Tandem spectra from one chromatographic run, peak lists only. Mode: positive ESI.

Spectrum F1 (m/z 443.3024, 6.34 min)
97.0626:8 117.0945:11 190.9542:7 202.9633:9 219.0850:10 220.9701:8 238.9311:8 252.8728:11 266.9597:11 270.0734:10 281.2731:7 291.0235:8 296.9374:9 315.0882:7 325.1310:7 325.3078:7 333.1024:8 366.1429:8 379.8302:12 401.1619:8 408.8887:8 411.3572:7 412.2523:6 413.2957:9 420.1736:8 426.9008:9 429.2386:10 443.3008:100

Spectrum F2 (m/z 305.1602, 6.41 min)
105.0689:8 144.0024:10 172.9564:10 236.8702:7 268.8797:7 285.2492:13 285.2772:6 287.1581:6 288.9812:6 291.2587:7 295.9168:5 302.9405:4 303.1557:4 305.1605:100

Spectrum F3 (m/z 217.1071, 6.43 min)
112.9883:10 121.1049:6 125.0373:14 132.0065:9 149.0107:7 157.0822:10 160.1168:5 167.0218:9 174.9817:10 184.0987:15 217.1053:100

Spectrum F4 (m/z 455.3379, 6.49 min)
89.0586:43 135.0969:52 201.9415:42 277.0239:49 287.1744:63 300.8681:42 307.2247:55 316.2976:40 326.2311:25 338.8461:38 338.8836:20 339.1563:30 339.8784:42 341.2381:12 348.1556:59 352.8578:33 362.2265:49 365.2062:28 377.2243:48 385.1761:52 388.2416:30 415.1783:59 417.2131:25 430.8264:62 442.2471:38 453.2249:55 453.2935:100 453.8001:62

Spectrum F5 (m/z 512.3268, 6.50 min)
85.1010:4 89.0614:10 99.1210:5 103.0892:4 133.0874:13 177.1103:6 215.0526:4 221.1338:4 229.9018:4 233.1685:4 283.1776:4 306.1624:5 316.2217:4 409.3852:4 424.4771:5 442.4850:4 445.9540:5 453.2381:4 476.2923:4 498.4849:5 501.8420:6 507.4918:11 509.3229:11 509.8251:14 510.2798:4 510.3181:7 510.8116:4 512.3241:100

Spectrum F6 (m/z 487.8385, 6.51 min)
107.0727:47 112.1127:39 113.1333:47 133.0839:100 134.0924:45 177.1111:41 196.1345:43 213.2234:39 221.1392:51 225.1195:43 233.0722:69 262.9151:49 274.8970:45 283.8928:42 313.7404:39 333.1781:37 338.7366:45 341.2340:38 377.2137:46 395.2261:57 403.1989:42 422.3642:39 469.7809:42 479.8202:58 481.2658:46 486.2707:50

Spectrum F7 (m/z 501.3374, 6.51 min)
83.0884:31 90.0612:38 133.0878:66 143.0939:36 195.1262:28 199.1200:37 240.1062:31 250.1220:38 254.1349:35 268.2947:47 284.1831:32 290.9005:34 324.7039:33 331.2209:30 341.2306:33 368.8830:37 372.2601:43 381.8483:47 386.2216:31 407.3326:30 431.8134:33 453.8203:40 468.2929:47 476.2917:39 476.7763:44 477.2892:36 483.3358:34 501.3398:100

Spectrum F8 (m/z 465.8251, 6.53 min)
89.0624:64 99.1179:32 133.0856:28 166.0842:36 167.1787:29 177.1099:100 188.1196:27 232.1312:35 264.0713:33 266.1659:28 277.1003:32 278.9461:40 283.1772:33 289.1742:27 316.2287:31 320.1777:30 333.1866:51 344.3642:26 345.2173:38 362.2169:43 373.2433:33 385.7244:31 429.3382:42 439.7113:26 440.2374:31 443.2765:29 446.8662:33 457.3057:93

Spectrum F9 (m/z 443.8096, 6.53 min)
89.0599:100 103.0831:38 133.0840:58 139.0473:34 141.0678:30 169.1950:30 177.1112:91 213.2273:62 232.1302:43 233.0727:51 257.2505:45 258.2502:50 268.1611:29 289.1626:29 301.2799:50 303.1130:46 327.2125:29 329.6805:36 338.2253:29 340.2102:36 345.8918:29 351.2061:71 415.4974:42 423.1919:36 433.3306:29 435.2958:41 435.7992:70 437.2678:49

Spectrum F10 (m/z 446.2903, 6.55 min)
111.1147:9 126.1359:11 128.1520:12 177.1077:10 193.9486:14 205.0535:12 211.9574:16 212.1185:9 218.9323:11 233.1404:9 253.1500:14 298.6762:12 301.2736:11 333.2073:10 339.1517:11 349.4053:9 351.3669:18 362.4072:9 367.0675:9 400.3426:10 405.9987:10 420.9297:14 428.3193:12 428.8021:9 429.8517:10 437.2335:9 444.3024:40 446.2842:100

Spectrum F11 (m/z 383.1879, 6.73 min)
112.1136:21 142.9412:28 211.1723:13 233.2276:21 291.2859:4 311.1797:19 332.0138:9 381.0430:14 383.1876:100

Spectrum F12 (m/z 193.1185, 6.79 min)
135.0413:60 146.9967:76 149.0135:100 150.0225:69 158.9745:60 176.9918:59 193.1153:79

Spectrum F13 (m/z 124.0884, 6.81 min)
107.9774:19 124.0882:100

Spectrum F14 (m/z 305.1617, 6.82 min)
119.0859:11 160.9838:6 232.9618:6 279.1401:8 303.1975:6 305.1580:100

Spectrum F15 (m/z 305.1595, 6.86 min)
137.1000:11 140.0383:4 268.9496:21 288.2078:9 289.2022:14 289.2691:8 305.1555:100

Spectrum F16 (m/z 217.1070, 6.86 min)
113.9916:3 131.0022:5 160.0857:10 167.0212:8 217.1040:100

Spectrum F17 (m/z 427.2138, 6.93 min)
225.1884:7 247.1214:6 251.1503:10 263.2390:3 280.2920:11 308.1838:6 337.2305:4 382.3562:5 383.2422:4 391.2467:10 408.8655:4 425.0017:13 425.2068:8 425.2798:7 427.2121:100

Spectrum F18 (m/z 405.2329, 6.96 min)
201.1514:10 243.2218:7 256.9376:9 319.9492:13 325.2747:100 326.2759:13 326.3420:9 368.3026:6 402.9174:9

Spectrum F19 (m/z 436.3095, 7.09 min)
165.1596:10 274.8882:10 315.3072:7 349.4331:3 367.2257:10 370.3143:3 384.8528:11 397.2136:6 398.2992:10 400.0711:5 405.2597:8 415.2098:6 418.3653:11 432.1832:11 436.3046:100

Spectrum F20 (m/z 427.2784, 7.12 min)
89.0616:22 151.0998:67 207.2178:15 223.1694:10 227.2020:15 233.1803:10 273.1137:21 285.2813:14 295.0821:17 300.8789:17 313.1898:14 345.2330:16 347.3159:100 348.3189:66 349.3116:11 351.1753:9 354.3345:10 355.2149:11 367.1791:23 368.1357:10 405.2600:13 407.3034:14 411.1033:11

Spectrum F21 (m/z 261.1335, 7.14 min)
186.0715:7 216.1404:9 225.9149:1 251.9460:2 258.9677:1 261.1331:100

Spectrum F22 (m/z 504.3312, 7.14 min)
97.0620:9 130.0875:13 131.0700:21 188.1028:18 203.0939:19 227.0926:15 267.1384:6 269.0151:20 284.1367:16 311.2540:12 311.2911:17 314.8355:19 329.0591:11 379.1479:21 415.3047:8 420.8277:10 459.9184:13 469.1667:11 473.3317:17 501.2769:8 501.3445:89 502.3383:71 502.3836:100 504.3324:44

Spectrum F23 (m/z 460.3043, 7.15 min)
89.0608:11 133.0890:6 134.0918:7 144.0720:5 147.1143:4 177.1117:4 178.1246:3 215.1316:9 243.1205:4 253.2229:5 284.1797:5 285.2741:7 286.7144:5 308.2303:4 309.1514:4 333.1298:7 333.1929:5 353.3049:5 357.2918:4 377.2170:3 443.3354:4 449.3103:5 454.9010:9 457.3239:3 457.7903:9 458.3171:20 460.3060:100

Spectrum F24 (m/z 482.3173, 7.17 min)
116.0781:72 147.9834:49 151.0707:75 177.1142:99 194.9051:53 196.9506:26 213.1019:28 227.1338:58 228.1232:48 245.1346:72 251.1407:67 262.1455:73 277.0942:10 280.2656:57 299.0558:62 301.9737:74 337.1822:77 349.2686:61 366.1653:50 373.7276:84 415.2083:63 434.3885:25 440.3542:17 456.1943:54 479.3119:100 480.3841:82

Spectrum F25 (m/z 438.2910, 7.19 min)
154.0548:8 167.1452:4 183.0066:10 183.0809:9 241.2543:7 271.2362:8 279.1397:5 288.2415:11 311.1885:7 313.2110:7 329.1779:7 331.2143:9 353.2668:6 354.2790:5 358.3137:9 363.3178:7 368.1864:8 369.2293:7 395.2409:6 397.2054:9 400.3347:10 415.2383:6 417.3348:6 418.2323:6 418.3338:9 424.1305:10 435.1532:8 438.2886:100

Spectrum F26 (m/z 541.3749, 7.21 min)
121.0959:4 131.1037:6 137.0085:3 151.1454:4 203.0596:4 212.1347:5 213.0740:4 219.1238:4 233.2277:3 264.8775:3 292.1634:4 299.1848:3 300.0697:3 311.3109:3 314.1459:3 319.2259:5 327.1972:7 329.2145:4 436.5244:4 458.2643:3 459.3497:4 480.4162:3 507.4901:3 521.3522:3 526.3897:3 532.1502:5 539.0592:4 541.3712:100

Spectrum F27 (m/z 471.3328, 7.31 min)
151.0967:10 168.1084:14 179.2043:19 207.0161:15 251.0847:14 266.0219:19 267.9456:12 299.2591:12 338.1761:9 393.3264:6 409.1000:11 409.2855:9 427.1897:16 449.0094:11 455.1651:9 460.2714:11 469.3615:19 471.3351:100

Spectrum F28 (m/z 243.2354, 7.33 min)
197.9114:100 243.2330:92

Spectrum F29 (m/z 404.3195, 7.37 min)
123.0796:14 135.1174:15 171.1360:12 189.0418:9 195.1214:10 196.1427:14 196.1811:2 197.1361:4 233.0418:12 287.0269:8 289.3113:8 348.1160:11 348.2604:10 363.1623:7 367.7998:9 393.2488:6 404.3195:100

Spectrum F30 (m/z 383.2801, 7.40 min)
109.0666:4 115.0730:9 177.1153:14 233.9093:8 260.7324:2 381.2788:6 381.3191:8 383.2749:100

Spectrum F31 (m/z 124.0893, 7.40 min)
123.0890:6 124.0402:21 124.0870:100

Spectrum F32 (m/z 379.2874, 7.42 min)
227.0750:11 243.9939:13 248.9121:11 265.1199:15 311.3097:17 313.2231:11 325.2106:7 348.9324:11 361.2873:10 379.2889:100

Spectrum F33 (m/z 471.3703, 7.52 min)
117.0920:5 135.0025:5 177.1104:1 246.0773:5 250.2569:4 251.0256:3 251.0447:4 307.1264:4 309.2844:16 327.2049:4 360.1784:2 363.1725:4 379.3331:3 384.2057:3 394.7479:5 413.2556:2 420.2346:3 428.8377:3 445.7503:4 450.8516:3 466.3333:1 469.3434:8 471.3641:100

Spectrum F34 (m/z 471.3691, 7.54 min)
121.1038:7 148.0668:5 177.1157:4 196.1419:5 227.1054:7 253.1463:5 265.1422:6 285.8128:3 287.0286:3 317.2052:3 327.2837:3 336.3227:6 355.1636:4 363.1793:8 365.2048:3 369.1843:2 388.2420:7 434.1632:4 437.3176:7 446.8502:3 448.8780:2 452.3381:3 455.3567:6 465.7127:1 469.3061:7 469.3856:6 471.3656:100

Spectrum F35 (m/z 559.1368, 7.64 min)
93.0688:6 115.0754:9 123.1191:9 195.1371:9 221.0734:9 221.1361:11 225.0454:7 299.0929:9 301.2199:11 303.0544:10 331.1772:7 339.3288:7 373.1003:8 374.7750:8 411.0635:10 417.3008:6 447.2749:5 481.2629:8 494.2144:8 525.9020:7 538.4550:7 538.8444:10 540.0100:15 556.3245:24 557.3015:11 557.3794:12 557.6367:15 559.1347:100

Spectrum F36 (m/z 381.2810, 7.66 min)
165.0156:3 196.7892:6 295.0402:8 323.2834:20 357.2003:17 357.2234:20 363.3222:19 381.2759:100

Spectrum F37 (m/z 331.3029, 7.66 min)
91.0531:20 109.1098:30 117.0734:18 125.1277:24 128.0832:21 131.0983:29 135.1154:58 137.9828:34 193.1189:11 244.9082:14 252.2863:22 252.8294:20 271.8444:14 277.0948:24 308.8929:20 311.8663:16 313.2788:20 331.3068:100

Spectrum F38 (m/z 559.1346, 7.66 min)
161.9251:26 222.9294:26 249.0224:31 285.0350:35 285.9032:38 289.1605:34 311.2882:33 314.3012:36 331.7579:100 337.1324:67 341.2319:67 371.2220:40 373.0925:76 378.1339:62 385.2495:32 391.1870:35 402.8542:37 427.3067:80 465.3402:40 473.1817:38 477.3401:38 538.7976:59 539.1357:35 551.8906:51 557.3951:51

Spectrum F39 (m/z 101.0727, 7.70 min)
99.5303:32 101.0706:100

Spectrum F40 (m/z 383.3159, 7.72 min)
182.0631:7 191.0334:4 203.0060:4 209.0698:4 217.1885:4 229.0878:5 231.0587:3 237.2328:7 240.0591:7 241.0473:4 258.2274:5 289.2706:5 304.1364:3 321.2153:4 338.3391:15 339.3445:2 358.1975:4 359.1736:8 360.1889:3 364.2909:3 365.9253:1 381.3030:24 383.3122:100

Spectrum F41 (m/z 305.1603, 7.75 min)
86.1036:6 247.1192:7 269.8593:5 305.1592:100

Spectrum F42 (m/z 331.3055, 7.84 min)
145.9585:18 179.0027:15 183.0490:20 264.0866:33 276.9059:17 285.8141:14 307.1039:16 311.3047:14 313.2907:72 331.3067:100

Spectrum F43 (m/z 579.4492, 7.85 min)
75.0407:7 102.0626:8 133.0994:6 145.0987:5 263.1238:5 273.1341:4 280.2576:5 311.2936:100 312.2979:19 336.8385:4 417.3820:4 429.3606:6 547.0350:5 577.4146:7 579.4520:15

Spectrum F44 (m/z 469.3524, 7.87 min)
95.0911:11 113.0577:10 151.1107:8 175.1534:12 183.1163:8 199.1154:7 203.1798:6 229.1570:10 263.0810:5 287.2577:6 291.1907:6 302.8209:8 312.1993:6 339.3051:7 390.8646:8 407.3187:7 449.3495:5 451.3246:4 462.6682:6 467.3356:12 469.3469:100

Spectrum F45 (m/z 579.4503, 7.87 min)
89.0572:6 145.0838:7 177.1182:4 199.1365:5 209.0301:4 264.8612:6 277.0157:5 284.1912:4 298.2850:5 310.2815:5 311.2946:100 311.3765:5 312.2982:21 313.1828:4 367.3534:5 429.3535:9 432.2935:6 457.3080:5 513.3699:4 543.4108:4 569.9137:7 576.8576:4 579.4554:12

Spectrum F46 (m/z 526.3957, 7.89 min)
123.1171:54 142.9306:64 175.0755:42 184.8855:47 189.1325:35 201.0873:44 234.1520:32 264.1149:36 267.1843:53 293.2249:35 313.3019:49 316.2996:60 358.8135:39 384.7737:37 388.7856:31 428.8379:46 429.8422:35 435.3203:42 444.8042:34 449.3421:64 450.8191:39 457.2919:43 473.1497:43 482.7529:39 496.7489:60 510.3852:45 523.5074:38 526.4005:100

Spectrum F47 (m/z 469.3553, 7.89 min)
216.1548:56 217.1657:53 284.8047:72 286.8108:55 300.7880:74 304.8268:100 327.2005:50 405.2062:87 407.3280:30 424.7291:70 451.2479:74 467.0837:79 467.3283:60 467.3551:49

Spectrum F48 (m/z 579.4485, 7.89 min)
101.0599:5 133.0911:5 145.0879:5 178.1197:5 216.1154:6 240.2343:4 295.2408:5 311.2948:100 312.2986:37 325.3180:6 341.3012:5 385.3398:4 465.2383:5 560.7431:5 575.8565:4 579.4505:18

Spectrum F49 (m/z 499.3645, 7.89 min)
93.0698:23 110.1074:20 136.1227:15 167.0396:8 177.1147:10 181.0304:4 191.0273:16 193.1326:13 195.0825:18 212.2434:3 217.1840:21 283.1681:23 339.2958:13 347.2280:11 347.7759:19 362.2583:27 375.2656:11 423.3127:17 461.3148:18 463.3596:4 478.9592:4 494.5846:4 496.8229:22 497.0937:9 497.3732:36 499.3679:100

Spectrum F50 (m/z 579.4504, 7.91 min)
89.0621:8 145.0865:8 162.1010:6 189.1111:6 198.0275:6 284.8209:6 307.2390:5 307.9370:4 311.2966:100 312.2995:21 313.2897:5 386.3285:5 388.7360:4 410.9614:5 428.8393:4 439.3213:4 439.4165:5 473.3925:5 500.3215:4 531.8098:5 564.4962:4 576.8797:5 579.4514:21

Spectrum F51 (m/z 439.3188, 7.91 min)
203.1746:5 301.2216:2 307.1848:6 350.0291:4 420.3708:8 422.8292:5 423.3698:5 435.7120:2 437.2278:5 437.4021:5 439.3158:100

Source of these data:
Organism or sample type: Homo sapiens
MS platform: maXis
This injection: method: C18 reverse phase, ESI positive, maXis; clinical group: healthy; material: facial skin swab; extract: ethanol-water 1:1
Study: Shiseido skin samples
Accession: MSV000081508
